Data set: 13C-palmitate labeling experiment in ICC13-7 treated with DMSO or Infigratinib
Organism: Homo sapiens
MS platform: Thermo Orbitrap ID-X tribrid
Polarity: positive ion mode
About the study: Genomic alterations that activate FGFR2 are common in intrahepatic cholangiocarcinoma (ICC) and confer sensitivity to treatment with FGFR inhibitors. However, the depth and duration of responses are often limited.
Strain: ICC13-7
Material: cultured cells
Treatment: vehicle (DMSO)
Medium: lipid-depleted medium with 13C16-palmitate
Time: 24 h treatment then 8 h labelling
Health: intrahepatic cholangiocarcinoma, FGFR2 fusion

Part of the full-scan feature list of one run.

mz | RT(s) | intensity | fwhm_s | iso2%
403.180 | 502 | 8.3e5 | 43 | -
425.162 | 502 | 1.2e5 | 19 | -
404.176 | 502 | 2.8e4 | 52 | -
427.216 | 507 | 4.3e4 | 43 | -
414.196 | 507 | 3.6e4 | 70 | -
429.232 | 507 | 3.5e4 | 65 | -
331.147 | 507 | 1.5e3 | 29 | -
402.196 | 512 | 4.8e4 | 23 | -
407.151 | 512 | 2.7e4 | 42 | -
414.207 | 512 | 5.7e3 | 23 | -
409.246 | 517 | 5.1e6 | 19 | 2
407.239 | 517 | 2.6e6 | 19 | -
411.252 | 517 | 2.4e6 | 19 | -
431.227 | 517 | 9.1e4 | 19 | -
438.176 | 517 | 5.9e4 | 14 | -
429.221 | 517 | 3.8e4 | 19 | -
433.234 | 517 | 3.8e4 | 19 | -
400.093 | 517 | 3.6e4 | 23 | -
402.089 | 517 | 2.8e4 | 19 | -
408.249 | 517 | 2.7e4 | 19 | -
434.166 | 517 | 1.8e4 | 19 | -
437.170 | 517 | 1.7e4 | 19 | -
204.123 | 517 | 1.5e3 | 19 | -
303.071 | 517 | 8.3e2 | 28 | -
416.192 | 521 | 1.6e4 | 28 | -
408.236 | 521 | 9.8e3 | 19 | -
425.228 | 521 | 9.6e3 | 32 | -
424.363 | 521 | 5.5e3 | 70 | -
413.124 | 526 | 1.5e5 | 23 | -
415.130 | 526 | 8.0e4 | 19 | -
425.199 | 526 | 1.1e4 | 60 | -
418.191 | 526 | 8.7e3 | 32 | -
385.169 | 526 | 8.8e2 | 37 | -
400.191 | 531 | 4.6e4 | 33 | -
411.125 | 531 | 4.0e4 | 37 | -
416.175 | 531 | 3.0e4 | 28 | -
301.137 | 531 | 4.7e3 | 19 | -
413.200 | 535 | 9.3e4 | 14 | -
421.201 | 535 | 7.3e4 | 19 | -
289.137 | 535 | 1.4e4 | 19 | -
401.063 | 535 | 1.4e4 | 19 | -
414.185 | 535 | 1.2e4 | 32 | -
401.170 | 535 | 7.4e3 | 19 | -
435.146 | 540 | 2.3e5 | 41 | 5
413.184 | 540 | 9.9e4 | 47 | -
436.221 | 540 | 7.0e4 | 47 | -
410.153 | 540 | 6.6e4 | 23 | -
412.168 | 540 | 5.5e4 | 42 | 74
432.226 | 540 | 5.3e4 | 46 | -
433.208 | 540 | 2.6e4 | 32 | -
410.254 | 540 | 2.3e4 | 23 | -
410.148 | 540 | 2.2e4 | 41 | -
427.136 | 540 | 2.1e4 | 42 | -
369.158 | 540 | 1.9e4 | 89 | -
425.301 | 540 | 1.2e4 | 23 | -
409.127 | 540 | 7.4e3 | 32 | -
419.210 | 540 | 7.0e3 | 46 | -
425.192 | 540 | 6.5e3 | 42 | -
428.183 | 540 | 6.0e3 | 32 | -
395.154 | 540 | 4.3e3 | 42 | -
377.143 | 540 | 3.2e3 | 23 | -
352.150 | 540 | 1.6e3 | 84 | -
394.158 | 540 | 1.1e3 | 28 | 52
413.164 | 544 | 2.1e5 | 23 | 4
404.195 | 544 | 1.8e5 | 47 | -
405.101 | 544 | 1.7e5 | 32 | 8
418.210 | 544 | 1.6e5 | 28 | -
430.191 | 544 | 1.6e5 | 37 | -
404.105 | 544 | 1.1e5 | 32 | 23
423.209 | 544 | 9.0e4 | 42 | -
434.150 | 544 | 6.1e4 | 28 | 55
439.071 | 544 | 3.9e4 | 27 | -
423.205 | 544 | 3.3e4 | 51 | -
422.151 | 544 | 2.9e4 | 28 | -
435.131 | 544 | 2.9e4 | 23 | -
422.212 | 544 | 2.3e4 | 32 | -
400.200 | 544 | 2.3e4 | 28 | -
431.384 | 544 | 1.9e4 | 42 | -
428.175 | 544 | 1.8e4 | 32 | -
406.210 | 544 | 1.6e4 | 37 | -
400.244 | 544 | 1.5e4 | 37 | -
432.152 | 544 | 1.5e4 | 37 | -
403.108 | 544 | 1.2e4 | 23 | -
432.206 | 544 | 9.3e3 | 56 | -
412.181 | 544 | 8.2e3 | 32 | -
393.120 | 544 | 1.4e3 | 23 | -
397.115 | 544 | 1.3e3 | 32 | -
361.094 | 544 | 1.2e3 | 32 | -
379.105 | 544 | 1.1e3 | 37 | 12
389.121 | 544 | 1.1e3 | 116 | -
427.161 | 549 | 3.5e6 | 37 | 3
409.150 | 549 | 5.5e5 | 42 | 3
405.134 | 549 | 1.8e5 | 42 | 23
428.160 | 549 | 1.2e5 | 37 | 11
422.111 | 549 | 4.0e4 | 18 | -
419.150 | 549 | 4.0e4 | 47 | 41
401.184 | 549 | 3.3e4 | 52 | -
420.190 | 549 | 1.8e4 | 42 | -
404.201 | 549 | 1.4e4 | 32 | -
419.316 | 549 | 1.1e4 | 46 | -
411.114 | 549 | 1.1e4 | 32 | -
413.145 | 549 | 8.3e3 | 32 | -
431.150 | 549 | 7.7e3 | 42 | -
402.215 | 549 | 7.2e3 | 32 | -
425.124 | 549 | 6.0e3 | 47 | -
434.134 | 549 | 5.7e3 | 23 | -
217.104 | 549 | 7.7e2 | 18 | -
433.201 | 554 | 5.9e6 | 23 | 1
434.199 | 554 | 2.2e5 | 23 | -
415.216 | 554 | 3.5e4 | 37 | -
416.373 | 554 | 3.2e4 | 37 | -
427.230 | 554 | 2.2e4 | 32 | -
407.173 | 554 | 2.0e4 | 42 | -
411.112 | 554 | 2.0e4 | 32 | -
424.202 | 554 | 1.9e4 | 46 | -
413.139 | 554 | 1.8e4 | 47 | -
437.110 | 554 | 9.6e3 | 51 | -
421.185 | 554 | 7.0e3 | 42 | -
414.321 | 554 | 6.7e3 | 66 | -
361.169 | 554 | 5.0e3 | 23 | -
373.169 | 554 | 4.6e3 | 46 | -
408.149 | 558 | 5.3e5 | 28 | 2
426.160 | 558 | 3.2e5 | 28 | -
413.165 | 558 | 1.4e5 | 19 | -
407.153 | 558 | 1.4e5 | 28 | 12
422.165 | 558 | 5.8e4 | 23 | -
435.217 | 558 | 2.2e4 | 23 | -
425.145 | 558 | 1.9e4 | 32 | -
436.167 | 558 | 1.8e4 | 28 | -
414.142 | 558 | 1.7e4 | 32 | -
439.179 | 558 | 1.6e4 | 28 | -
421.169 | 558 | 1.6e4 | 28 | -
437.204 | 558 | 1.2e4 | 19 | -
436.342 | 558 | 1.1e4 | 32 | -
409.189 | 558 | 8.5e3 | 19 | -
438.075 | 558 | 8.2e3 | 47 | -
405.178 | 558 | 7.8e3 | 37 | -
401.139 | 558 | 7.2e3 | 47 | -
432.188 | 558 | 5.1e3 | 24 | -
406.222 | 558 | 4.0e3 | 47 | -
425.163 | 563 | 7.4e4 | 28 | 14
425.139 | 563 | 5.0e4 | 47 | 21
424.186 | 563 | 2.0e4 | 28 | -
438.193 | 563 | 2.0e4 | 19 | -
406.134 | 563 | 1.3e4 | 42 | -
422.161 | 563 | 1.2e4 | 42 | -
406.191 | 563 | 7.8e3 | 42 | -
428.204 | 563 | 6.7e3 | 28 | -
400.174 | 563 | 6.4e3 | 14 | -
403.199 | 563 | 6.3e3 | 47 | -
412.175 | 563 | 4.0e3 | 19 | -
436.186 | 567 | 3.8e4 | 24 | -
428.206 | 567 | 2.7e4 | 34 | -
415.156 | 567 | 2.0e4 | 43 | -
410.068 | 567 | 1.9e4 | 15 | -
417.169 | 567 | 1.9e4 | 19 | -
402.136 | 567 | 1.2e4 | 15 | -
420.166 | 567 | 1.1e4 | 15 | -
422.172 | 567 | 8.7e3 | 24 | -
421.193 | 567 | 8.5e3 | 42 | -
414.177 | 567 | 6.4e3 | 38 | -
438.235 | 567 | 6.0e3 | 29 | -
431.250 | 567 | 5.7e3 | 15 | -
413.218 | 567 | 3.9e3 | 20 | -
432.183 | 572 | 8.2e4 | 43 | -
409.211 | 572 | 6.7e4 | 38 | -
429.172 | 572 | 4.3e4 | 38 | -
438.263 | 572 | 2.2e4 | 20 | -
425.206 | 572 | 1.9e4 | 52 | -
404.185 | 572 | 1.7e4 | 38 | -
416.236 | 572 | 1.0e4 | 20 | -
433.167 | 572 | 8.2e3 | 24 | -
434.179 | 572 | 7.5e3 | 34 | -
351.147 | 577 | 1.2e4 | 84 | -
387.168 | 577 | 5.0e3 | 61 | 4
430.266 | 577 | 4.9e3 | 38 | -
387.124 | 577 | 4.2e3 | 112 | -
369.113 | 577 | 2.2e3 | 112 | 33
395.173 | 577 | 1.5e3 | 52 | -
370.157 | 577 | 9.5e2 | 84 | -
383.129 | 577 | 7.5e2 | 80 | -
429.201 | 582 | 7.8e3 | 34 | -
365.163 | 582 | 4.0e3 | 48 | 3
383.173 | 582 | 2.3e3 | 48 | -
239.106 | 587 | 4.4e4 | 19 | 4
413.143 | 587 | 5.8e3 | 37 | -
411.264 | 587 | 3.2e3 | 20 | -
427.186 | 592 | 7.3e5 | 14 | 4
429.192 | 592 | 3.9e5 | 14 | 4
417.246 | 592 | 8.2e4 | 28 | -
419.252 | 592 | 2.5e4 | 28 | -
404.171 | 592 | 1.6e4 | 14 | -
428.183 | 592 | 6.3e3 | 28 | -
430.191 | 596 | 1.2e5 | 32 | -
409.201 | 596 | 7.2e4 | 14 | 5
419.150 | 596 | 4.0e4 | 50 | 38
412.168 | 596 | 3.2e4 | 50 | 55
403.180 | 596 | 2.9e4 | 37 | -
416.373 | 596 | 2.5e4 | 28 | -
402.196 | 596 | 2.5e4 | 41 | -
